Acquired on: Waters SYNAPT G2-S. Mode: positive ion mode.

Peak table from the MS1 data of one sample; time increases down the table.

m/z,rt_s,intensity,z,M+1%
842.6714,589,9.7e2,-,-
303.1181,589,7.6e2,-,-
182.1183,589,6.7e2,-,-
537.1643,589,6.5e2,-,-
200.1276,589,6.4e2,-,-
810.2794,589,6.0e2,-,-
834.8585,589,4.8e2,-,-
443.2474,592,9.4e2,-,-
336.1863,592,7.9e2,-,-
470.2668,592,7.1e2,-,-
751.2160,592,6.8e2,-,-
221.0842,592,6.5e2,-,-
178.1214,592,6.2e2,-,-
789.6222,592,5.9e2,-,-
495.2609,592,5.3e2,-,-
307.2002,597,1.1e3,-,-
519.1770,597,1.0e3,-,-
157.1699,597,1.0e3,-,-
750.5193,597,9.6e2,-,-
382.2515,597,8.4e2,-,-
252.1955,597,7.6e2,-,-
209.2010,597,6.6e2,-,-
250.0738,597,6.4e2,-,-
550.8309,597,6.4e2,-,-
763.2138,601,1.1e3,-,-
592.8286,601,1.0e3,-,-
269.1493,601,7.5e2,-,-
294.1563,601,7.1e2,-,-
828.6565,601,5.8e2,-,-
388.3907,601,5.7e2,-,-
666.9945,601,5.5e2,-,-
277.1899,601,4.6e2,-,-
340.1946,606,9.2e2,-,-
813.6270,606,7.6e2,-,-
788.6011,606,7.1e2,-,-
613.1790,606,7.0e2,-,-
290.1735,606,6.9e2,-,-
283.1772,606,6.6e2,-,-
842.6590,606,5.3e2,-,-
415.2519,609,8.5e2,-,-
